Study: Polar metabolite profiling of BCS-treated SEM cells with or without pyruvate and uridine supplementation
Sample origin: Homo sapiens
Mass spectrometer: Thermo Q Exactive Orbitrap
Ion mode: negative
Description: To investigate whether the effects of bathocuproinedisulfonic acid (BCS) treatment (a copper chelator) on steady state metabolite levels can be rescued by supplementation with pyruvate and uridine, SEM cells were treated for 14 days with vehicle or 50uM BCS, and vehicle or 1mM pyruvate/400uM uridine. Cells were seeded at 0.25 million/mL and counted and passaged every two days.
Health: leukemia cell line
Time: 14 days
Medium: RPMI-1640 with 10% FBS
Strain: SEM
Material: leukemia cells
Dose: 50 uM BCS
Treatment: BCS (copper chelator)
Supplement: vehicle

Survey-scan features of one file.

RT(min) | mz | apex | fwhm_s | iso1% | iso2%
7.93 | 167.038 | 7.6e4 | 33 | - | -
7.93 | 255.062 | 6.0e4 | 11 | - | -
7.93 | 123.902 | 5.8e4 | 14 | - | -
7.96 | 138.986 | 6.0e5 | 6 | - | -
7.96 | 275.013 | 4.3e5 | 4 | 9 | -
7.96 | 362.993 | 4.2e5 | 3 | 16 | -
7.96 | 229.986 | 3.8e5 | 3 | - | -
7.96 | 260.993 | 1.8e5 | 4 | - | -
7.96 | 351.074 | 1.8e5 | 13 | - | -
7.96 | 586.993 | 1.8e5 | 3 | - | -
7.96 | 625.951 | 1.7e5 | 4 | - | -
7.96 | 274.000 | 1.7e5 | 3 | - | -
7.96 | 366.987 | 1.6e5 | 3 | 21 | -
7.96 | 477.069 | 1.6e5 | 11 | - | -
7.96 | 350.976 | 1.3e5 | 5 | - | -
7.96 | 584.977 | 1.2e5 | 5 | - | -
7.96 | 416.947 | 1.1e5 | 5 | - | -
7.96 | 159.066 | 9.9e4 | 85 | - | -
7.96 | 275.980 | 9.0e4 | 5 | - | -
7.96 | 135.971 | 8.6e4 | 44 | - | -
7.96 | 229.959 | 8.5e4 | 7 | - | -
7.96 | 153.067 | 8.0e4 | 8 | - | -
7.96 | 297.883 | 7.3e4 | 14 | - | -
7.96 | 163.077 | 5.8e4 | 8 | - | -
7.96 | 117.056 | 5.7e4 | 17 | - | -
7.98 | 362.054 | 3.1e5 | 15 | - | -
7.98 | 131.035 | 1.6e5 | 74 | - | -
7.98 | 247.994 | 1.5e5 | 9 | - | -
7.98 | 131.018 | 1.3e5 | 23 | - | -
7.98 | 96.009 | 8.1e4 | 50 | - | -
7.98 | 433.080 | 6.7e4 | 17 | - | -
7.98 | 168.984 | 6.0e4 | 8 | - | -
8.01 | 96.970 | 1.3e6 | 6 | - | -
8.01 | 362.040 | 7.8e5 | 14 | - | -
8.01 | 287.052 | 6.2e5 | 9 | 13 | 7
8.01 | 380.052 | 4.4e5 | 15 | - | -
8.01 | 380.065 | 4.0e5 | 18 | - | -
8.01 | 378.049 | 3.9e5 | 14 | - | -
8.01 | 111.020 | 2.2e5 | 15 | - | -
8.01 | 377.053 | 1.5e5 | 12 | - | -
8.01 | 95.980 | 1.5e5 | 57 | - | -
8.01 | 327.047 | 1.3e5 | 11 | - | -
8.01 | 261.149 | 1.0e5 | 41 | - | -
8.01 | 395.064 | 1.0e5 | 10 | - | -
8.01 | 344.977 | 9.4e4 | 11 | - | -
8.01 | 351.038 | 8.2e4 | 5 | - | -
8.01 | 211.986 | 7.5e4 | 6 | - | -
8.03 | 353.009 | 3.1e5 | 9 | 13 | -
8.03 | 258.023 | 1.2e5 | 8 | 23 | -
8.03 | 397.009 | 8.3e4 | 16 | - | -
8.03 | 102.056 | 7.0e4 | 8 | - | -
8.03 | 262.018 | 6.6e4 | 6 | - | -
8.03 | 173.093 | 5.7e4 | 8 | - | -
8.05 | 349.014 | 4.1e5 | 9 | 18 | -
8.05 | 345.027 | 1.3e5 | 12 | - | -
8.06 | 305.024 | 2.3e5 | 9 | 11 | -
8.06 | 259.985 | 1.1e5 | 4 | - | -
8.06 | 359.048 | 7.9e4 | 8 | - | -
8.06 | 157.037 | 6.4e4 | 8 | - | -
8.06 | 290.056 | 6.1e4 | 9 | - | -
8.08 | 396.961 | 9.1e5 | 5 | - | -
8.09 | 160.991 | 3.9e5 | 20 | - | -
8.09 | 266.998 | 1.9e5 | 12 | - | -
8.09 | 394.009 | 1.2e5 | 10 | - | -
8.09 | 227.008 | 1.1e5 | 10 | - | -
8.09 | 431.031 | 7.0e4 | 9 | - | -
8.09 | 294.008 | 5.8e4 | 6 | - | -
8.11 | 112.988 | 7.0e5 | 8 | - | -
8.11 | 195.051 | 4.3e5 | 9 | - | -
8.11 | 369.013 | 4.2e5 | 9 | 14 | -
8.11 | 163.031 | 3.6e5 | 8 | - | -
8.11 | 373.063 | 3.1e5 | 11 | 12 | -
8.11 | 167.021 | 3.0e5 | 8 | - | -
8.11 | 315.033 | 1.7e5 | 15 | - | -
8.11 | 163.034 | 1.7e5 | 6 | - | -
8.11 | 162.969 | 1.5e5 | 8 | - | -
8.11 | 173.082 | 1.3e5 | 17 | - | -
8.11 | 189.021 | 1.2e5 | 12 | - | -
8.11 | 395.044 | 7.7e4 | 14 | - | -
8.11 | 365.013 | 7.7e4 | 8 | - | -
8.11 | 374.113 | 6.9e4 | 11 | - | -
8.11 | 372.079 | 6.6e4 | 9 | - | -
8.13 | 349.039 | 6.8e5 | 9 | - | -
8.13 | 446.990 | 1.8e5 | 9 | - | -
8.14 | 336.062 | 1.2e6 | 6 | - | -
8.14 | 211.001 | 8.4e5 | 9 | - | -
8.14 | 213.982 | 6.4e5 | 78 | - | -
8.14 | 365.054 | 5.1e5 | 21 | - | -
8.14 | 291.053 | 2.5e5 | 9 | - | -
8.14 | 367.069 | 2.4e5 | 10 | - | -
8.14 | 135.023 | 2.2e5 | 6 | - | -
8.14 | 353.036 | 2.0e5 | 12 | - | -
8.14 | 377.034 | 1.9e5 | 15 | - | -
8.14 | 201.052 | 1.8e5 | 8 | - | -
8.14 | 418.995 | 1.0e5 | 9 | - | -
8.14 | 222.981 | 8.8e4 | 11 | - | -
8.14 | 293.068 | 7.3e4 | 7 | - | -
8.14 | 383.114 | 6.8e4 | 7 | - | -
8.14 | 230.067 | 6.5e4 | 3 | - | -
8.14 | 325.058 | 5.9e4 | 3 | - | -
8.14 | 85.009 | 5.8e4 | 9 | - | -
8.14 | 381.989 | 5.8e4 | 6 | - | -
8.15 | 339.075 | 5.0e5 | 4 | 16 | -
8.16 | 263.058 | 3.3e5 | 10 | - | -
8.16 | 341.018 | 3.3e5 | 9 | - | -
8.16 | 299.062 | 3.2e5 | 9 | - | -
8.16 | 329.073 | 3.1e5 | 6 | - | -
8.16 | 135.071 | 2.1e5 | 6 | - | -
8.16 | 376.050 | 1.8e5 | 21 | - | -
8.16 | 311.068 | 1.5e5 | 7 | - | -
8.16 | 383.065 | 1.4e5 | 18 | - | -
8.16 | 134.987 | 1.3e5 | 6 | - | -
8.16 | 329.062 | 1.0e5 | 10 | - | -
8.16 | 269.014 | 8.6e4 | 7 | - | -
8.16 | 321.064 | 8.0e4 | 16 | - | -
8.16 | 382.080 | 7.1e4 | 6 | - | -
8.18 | 330.047 | 1.3e6 | 3 | 24 | -
8.18 | 426.937 | 1.3e6 | 3 | - | -
8.18 | 391.033 | 6.6e5 | 3 | - | -
8.18 | 409.044 | 5.0e5 | 4 | - | -
8.18 | 380.986 | 3.9e5 | 9 | - | -
8.18 | 319.048 | 1.7e5 | 3 | - | -
8.18 | 379.033 | 1.6e5 | 6 | - | -
8.18 | 274.056 | 1.5e5 | 3 | - | -
8.18 | 347.044 | 1.2e5 | 4 | - | -
8.18 | 277.944 | 9.6e4 | 6 | - | -
8.18 | 421.044 | 8.8e4 | 12 | - | -
8.18 | 155.000 | 1.1e6 | 6 | - | -
8.18 | 87.009 | 9.4e5 | 6 | - | -
8.18 | 155.993 | 9.2e5 | 6 | - | -
8.18 | 199.805 | 9.1e5 | 6 | - | -
8.18 | 122.991 | 8.6e5 | 6 | - | -
8.18 | 181.992 | 7.9e5 | 4 | - | -
8.18 | 160.842 | 4.9e5 | 6 | - | -
8.18 | 333.019 | 3.6e5 | 3 | - | -
8.18 | 106.996 | 3.3e5 | 7 | - | -
8.18 | 229.959 | 2.6e5 | 3 | - | -
8.18 | 246.057 | 2.4e5 | 15 | - | -
8.18 | 408.059 | 2.3e5 | 3 | - | -
8.18 | 183.007 | 1.6e5 | 7 | - | -
8.18 | 199.991 | 1.6e5 | 19 | - | -
8.18 | 349.058 | 1.6e5 | 10 | - | -
8.18 | 289.029 | 1.6e5 | 3 | - | -
8.18 | 338.078 | 1.5e5 | 7 | - | -
8.18 | 234.158 | 1.4e5 | 6 | - | -
8.18 | 320.063 | 1.3e5 | 7 | - | -
8.18 | 313.023 | 1.3e5 | 7 | - | -
8.18 | 101.004 | 1.2e5 | 6 | - | -
8.18 | 241.145 | 9.4e4 | 7 | - | -
8.18 | 118.041 | 8.1e4 | 6 | - | -
8.18 | 244.985 | 7.7e4 | 6 | - | -
8.20 | 326.073 | 8.4e4 | 7 | - | -
8.20 | 431.058 | 5.7e4 | 7 | - | -
8.21 | 308.067 | 8.5e5 | 8 | - | -
8.21 | 357.068 | 2.7e5 | 10 | - | -
8.21 | 185.969 | 2.5e5 | 12 | - | -
8.21 | 239.004 | 1.7e5 | 10 | - | -
8.21 | 364.058 | 1.3e5 | 10 | - | -
8.21 | 112.012 | 1.3e5 | 27 | - | -
8.21 | 247.027 | 7.0e4 | 3 | - | -
8.21 | 585.024 | 6.9e4 | 4 | - | -
8.21 | 417.061 | 6.5e4 | 6 | - | -
8.21 | 513.075 | 5.8e4 | 4 | - | -
8.23 | 643.006 | 1.1e5 | 7 | - | -
8.23 | 491.094 | 7.7e4 | 6 | - | -
8.23 | 534.022 | 7.3e4 | 9 | - | -
8.23 | 353.054 | 1.2e6 | 7 | 14 | -
8.23 | 112.988 | 1.1e6 | 7 | - | -
8.23 | 177.040 | 6.0e5 | 12 | - | -
8.23 | 567.050 | 3.0e5 | 7 | 27 | -
8.23 | 352.057 | 2.4e5 | 9 | - | -
8.23 | 563.043 | 1.4e5 | 6 | 17 | -
8.23 | 589.031 | 1.3e5 | 4 | - | -
8.23 | 181.072 | 1.3e5 | 10 | - | -
8.23 | 343.052 | 1.2e5 | 10 | - | -
8.23 | 342.980 | 1.1e5 | 12 | - | -
8.23 | 435.055 | 1.1e5 | 9 | - | -
8.23 | 437.071 | 1.1e5 | 10 | - | -
8.23 | 476.027 | 1.0e5 | 4 | - | -
8.23 | 403.556 | 9.0e4 | 9 | - | -
8.23 | 638.998 | 7.5e4 | 6 | - | -
8.23 | 369.067 | 7.3e4 | 10 | - | -
8.23 | 389.067 | 6.9e4 | 5 | - | -
8.23 | 377.054 | 6.3e4 | 7 | - | -
8.23 | 235.171 | 6.0e4 | 4 | - | -
8.23 | 593.959 | 5.8e4 | 4 | - | -
8.25 | 350.054 | 2.3e5 | 12 | - | -
8.25 | 310.050 | 1.5e5 | 11 | - | -
8.25 | 325.095 | 1.3e5 | 6 | - | -
8.25 | 393.049 | 1.0e5 | 13 | - | -
8.25 | 247.004 | 5.6e4 | 6 | - | -
8.26 | 244.023 | 3.3e5 | 15 | - | -
8.26 | 241.012 | 2.9e5 | 10 | - | -
8.26 | 352.070 | 2.7e5 | 6 | - | -
8.26 | 86.025 | 1.7e5 | 9 | - | -
8.26 | 458.068 | 1.6e5 | 6 | - | -
8.26 | 319.994 | 1.3e5 | 10 | - | -
8.26 | 246.020 | 1.3e5 | 4 | - | -
8.26 | 273.073 | 1.3e5 | 7 | - | -
8.26 | 178.992 | 1.1e5 | 44 | - | -
8.26 | 132.868 | 1.0e5 | 29 | - | -
8.26 | 303.002 | 9.0e4 | 6 | - | -
8.26 | 230.067 | 7.7e4 | 9 | - | -
8.26 | 305.032 | 7.7e4 | 6 | - | -
8.26 | 315.057 | 6.5e4 | 9 | - | -
8.26 | 287.017 | 6.5e4 | 4 | - | -
8.26 | 511.008 | 6.3e4 | 7 | - | -
8.28 | 412.040 | 7.8e4 | 7 | - | -
8.28 | 249.025 | 1.3e6 | 12 | 10 | -
8.28 | 309.046 | 1.0e6 | 9 | - | -
8.28 | 281.051 | 8.9e5 | 6 | - | -
8.28 | 289.037 | 7.3e5 | 6 | 11 | -
8.28 | 334.059 | 6.5e5 | 7 | - | -
8.28 | 317.032 | 3.9e5 | 8 | - | -
8.28 | 323.043 | 3.9e5 | 7 | - | -
8.28 | 318.064 | 3.5e5 | 6 | - | -
8.28 | 124.988 | 3.0e5 | 19 | - | -
8.28 | 351.038 | 2.6e5 | 15 | - | -
8.28 | 333.063 | 2.6e5 | 6 | - | -
8.28 | 245.007 | 2.2e5 | 8 | - | -
8.28 | 94.925 | 2.2e5 | 10 | - | -
8.28 | 222.992 | 1.9e5 | 7 | - | -
8.28 | 288.041 | 1.8e5 | 7 | - | -
8.28 | 513.025 | 1.6e5 | 6 | - | -
8.28 | 217.048 | 1.6e5 | 10 | - | -
8.28 | 72.993 | 1.6e5 | 15 | - | -
8.28 | 133.014 | 1.3e5 | 10 | - | -
8.28 | 275.041 | 1.3e5 | 10 | - | -
8.28 | 322.046 | 1.2e5 | 4 | - | -
8.28 | 290.069 | 1.1e5 | 5 | - | -
8.28 | 317.015 | 1.0e5 | 21 | - | -
8.28 | 338.973 | 1.0e5 | 6 | - | -
8.28 | 361.057 | 9.9e4 | 15 | - | -
8.28 | 512.041 | 9.6e4 | 9 | - | -
8.28 | 421.043 | 9.2e4 | 4 | - | -
8.28 | 243.009 | 8.6e4 | 10 | - | -
8.28 | 664.986 | 8.0e4 | 7 | - | -
8.28 | 118.014 | 7.3e4 | 7 | - | -
8.28 | 316.037 | 7.2e4 | 12 | - | -
8.28 | 530.014 | 7.1e4 | 7 | - | -
8.28 | 248.054 | 7.1e4 | 7 | - | -
8.28 | 551.981 | 6.8e4 | 7 | - | -
8.28 | 311.062 | 6.7e4 | 6 | - | -
8.28 | 323.080 | 5.9e4 | 6 | - | -
8.28 | 509.017 | 5.7e4 | 10 | - | -
8.31 | 105.019 | 1.2e6 | 29 | - | -
8.31 | 196.986 | 3.9e5 | 9 | - | -
8.31 | 158.993 | 3.1e5 | 13 | - | -
8.31 | 92.928 | 2.7e5 | 13 | - | -
8.31 | 175.044 | 2.7e5 | 21 | - | -
8.31 | 237.124 | 1.9e5 | 12 | - | -
8.31 | 157.051 | 1.5e5 | 41 | - | -
8.31 | 198.983 | 1.5e5 | 7 | - | -
8.31 | 226.018 | 1.1e5 | 23 | - | -
8.31 | 357.032 | 1.0e5 | 9 | - | -
8.31 | 616.089 | 9.1e4 | 12 | - | -
8.31 | 171.030 | 9.0e4 | 17 | - | -
8.31 | 235.170 | 6.9e4 | 4 | - | -
8.31 | 389.017 | 6.7e4 | 3 | - | -
8.31 | 273.025 | 6.1e4 | 4 | - | -
8.31 | 333.027 | 6.0e4 | 12 | - | -
8.33 | 144.006 | 1.1e6 | 13 | - | -
8.33 | 216.993 | 7.2e5 | 9 | - | -
8.33 | 212.002 | 5.0e5 | 19 | - | -
8.33 | 364.991 | 3.9e5 | 4 | - | -
8.33 | 382.063 | 3.8e5 | 19 | - | -
8.33 | 319.031 | 3.7e5 | 10 | 14 | -
8.33 | 257.981 | 2.7e5 | 4 | - | -
8.33 | 384.050 | 2.6e5 | 9 | 20 | -
8.33 | 344.030 | 2.1e5 | 8 | - | -
8.33 | 305.015 | 1.6e5 | 10 | - | -
8.33 | 346.059 | 1.4e5 | 12 | - | -
8.33 | 210.034 | 1.4e5 | 13 | - | -
8.33 | 277.056 | 1.3e5 | 19 | - | -
8.33 | 112.999 | 1.2e5 | 6 | - | -
8.33 | 586.992 | 1.1e5 | 4 | - | -
8.33 | 244.985 | 8.2e4 | 6 | - | -
8.33 | 381.082 | 8.1e4 | 16 | - | -
8.33 | 299.022 | 7.9e4 | 4 | - | -
8.33 | 262.065 | 7.7e4 | 5 | - | -
8.33 | 285.956 | 7.6e4 | 4 | - | -
8.33 | 407.003 | 7.0e4 | 4 | - | -
8.33 | 318.047 | 6.8e4 | 4 | - | -
8.33 | 632.063 | 6.5e4 | 3 | - | -
8.35 | 345.027 | 7.6e5 | 9 | 20 | -
8.35 | 336.058 | 2.8e5 | 9 | - | -
8.36 | 160.025 | 1.1e6 | 14 | - | -
8.36 | 379.033 | 9.5e5 | 9 | 15 | 35
8.36 | 389.052 | 3.2e5 | 9 | - | -
8.36 | 179.056 | 2.5e5 | 10 | - | -
8.36 | 371.047 | 2.5e5 | 9 | - | -
8.36 | 193.024 | 2.2e5 | 12 | - | -
8.36 | 361.022 | 2.0e5 | 8 | - | -
8.36 | 214.012 | 1.7e5 | 10 | - | -
8.36 | 138.015 | 1.5e5 | 13 | - | -
8.36 | 135.945 | 1.1e5 | 35 | - | -
8.36 | 219.051 | 8.6e4 | 11 | - | -
8.36 | 353.036 | 7.7e4 | 4 | - | -
8.36 | 360.026 | 7.2e4 | 5 | - | -
8.36 | 441.015 | 6.8e4 | 8 | - | -
8.36 | 505.064 | 6.5e4 | 4 | - | -
8.36 | 594.093 | 6.3e4 | 6 | - | -
8.36 | 234.158 | 6.3e4 | 4 | - | -
8.36 | 423.005 | 5.7e4 | 11 | - | -
8.38 | 390.048 | 1.1e6 | 11 | 13 | -
8.38 | 390.036 | 7.5e5 | 11 | - | -
8.38 | 374.054 | 4.0e5 | 11 | 14 | -
8.38 | 378.036 | 2.6e5 | 9 | - | -
8.38 | 404.044 | 1.5e5 | 9 | - | -
8.38 | 358.039 | 1.4e5 | 7 | - | -
8.38 | 342.045 | 7.9e4 | 9 | - | -
8.38 | 344.043 | 7.7e4 | 6 | - | -
8.38 | 294.010 | 6.6e4 | 8 | - | -
8.38 | 617.072 | 5.7e4 | 8 | - | -
8.41 | 409.043 | 1.3e6 | 12 | 14 | -
8.41 | 408.060 | 6.2e5 | 15 | - | -
8.41 | 408.046 | 3.3e5 | 15 | - | -
8.41 | 100.040 | 1.9e5 | 12 | - | -
8.41 | 407.063 | 1.8e5 | 17 | - | -
8.41 | 397.043 | 1.5e5 | 11 | - | -
8.41 | 116.035 | 1.3e5 | 32 | - | -
8.41 | 375.998 | 9.7e4 | 11 | - | -
8.41 | 249.991 | 6.5e4 | 11 | - | -
8.41 | 425.003 | 5.6e4 | 9 | - | -
8.43 | 406.044 | 2.9e5 | 15 | - | -
8.43 | 403.061 | 2.7e5 | 17 | 16 | 36
8.43 | 114.020 | 2.3e5 | 30 | - | -
8.43 | 247.994 | 2.0e5 | 10 | - | -
8.43 | 366.069 | 1.3e5 | 20 | - | -
8.43 | 215.033 | 1.1e5 | 9 | - | -
8.43 | 135.971 | 8.6e4 | 29 | - | -
8.43 | 578.949 | 6.8e4 | 11 | - | -
8.46 | 260.993 | 1.2e6 | 3 | - | -
8.46 | 350.975 | 1.1e6 | 5 | - | -
8.46 | 426.937 | 1.0e6 | 3 | - | -
8.46 | 276.987 | 8.7e5 | 3 | - | -
8.46 | 586.993 | 8.4e5 | 5 | - | -
8.46 | 155.000 | 7.9e5 | 12 | - | -
8.46 | 274.000 | 7.9e5 | 5 | - | -
8.46 | 330.046 | 7.3e5 | 3 | - | -
8.46 | 155.993 | 6.6e5 | 15 | - | -
8.46 | 122.991 | 4.4e5 | 6 | - | -
8.46 | 416.947 | 4.2e5 | 6 | - | -
8.46 | 181.992 | 3.7e5 | 6 | - | -
8.46 | 261.981 | 3.6e5 | 3 | - | -
8.46 | 110.991 | 3.6e5 | 6 | - | -
8.46 | 380.064 | 3.1e5 | 3 | - | -
8.46 | 584.976 | 2.2e5 | 5 | - | -
8.46 | 274.057 | 2.0e5 | 3 | - | -
8.46 | 664.119 | 1.8e5 | 11 | 24 | -
8.46 | 302.052 | 1.8e5 | 5 | - | -
8.46 | 165.997 | 1.7e5 | 5 | - | -
8.46 | 200.020 | 1.7e5 | 21 | - | -
8.46 | 230.989 | 1.6e5 | 4 | - | -
8.46 | 138.002 | 1.6e5 | 24 | - | -
8.46 | 300.036 | 1.6e5 | 4 | - | -
8.46 | 166.015 | 1.6e5 | 18 | - | -
8.46 | 193.008 | 1.5e5 | 15 | - | -
8.46 | 134.046 | 1.4e5 | 12 | - | -
8.46 | 114.056 | 1.3e5 | 24 | - | -
8.46 | 173.082 | 1.2e5 | 30 | - | -
8.46 | 407.027 | 1.1e5 | 3 | - | -
8.46 | 405.048 | 1.1e5 | 18 | - | -
8.46 | 167.988 | 1.1e5 | 11 | - | -
8.46 | 216.032 | 1.0e5 | 15 | - | -
8.46 | 380.052 | 1.0e5 | 10 | - | -
8.46 | 148.994 | 9.4e4 | 26 | - | -
8.46 | 273.073 | 9.2e4 | 3 | - | -
8.46 | 411.047 | 8.5e4 | 12 | - | -
8.46 | 154.003 | 8.1e4 | 6 | - | -
8.46 | 256.047 | 7.4e4 | 5 | - | -
8.46 | 319.049 | 7.2e4 | 5 | - | -
8.46 | 375.038 | 6.6e4 | 5 | - | -
8.46 | 244.985 | 6.3e4 | 6 | - | -
8.46 | 345.060 | 6.2e4 | 5 | - | -
8.46 | 130.087 | 6.1e4 | 8 | - | -
8.48 | 115.076 | 7.4e5 | 9 | - | -
8.48 | 392.064 | 1.1e5 | 15 | - | -
8.48 | 419.988 | 7.1e4 | 14 | - | -
8.48 | 353.010 | 6.9e4 | 8 | - | -
8.51 | 143.108 | 9.3e5 | 11 | - | -
8.51 | 112.988 | 9.1e5 | 12 | - | -
8.51 | 154.015 | 5.6e5 | 29 | - | -
8.51 | 157.087 | 2.4e5 | 32 | - | -
8.51 | 201.982 | 1.8e5 | 30 | - | -
8.51 | 426.070 | 1.4e5 | 13 | - | -
8.51 | 424.054 | 1.1e5 | 11 | - | -
8.51 | 290.088 | 1.1e5 | 8 | - | -
8.51 | 423.059 | 1.1e5 | 3 | - | -
8.51 | 295.885 | 9.4e4 | 17 | - | -
8.51 | 177.092 | 9.0e4 | 23 | - | -
8.51 | 294.994 | 8.7e4 | 26 | - | -
8.51 | 172.958 | 8.1e4 | 23 | - | -
8.51 | 158.993 | 7.7e4 | 11 | - | -
8.51 | 390.982 | 7.0e4 | 17 | - | -
8.51 | 117.056 | 6.9e4 | 12 | - | -
8.51 | 241.145 | 6.7e4 | 27 | - | -
8.51 | 142.051 | 6.6e4 | 18 | - | -
8.53 | 304.067 | 4.4e5 | 13 | 16 | -
8.53 | 427.054 | 1.5e5 | 20 | - | -
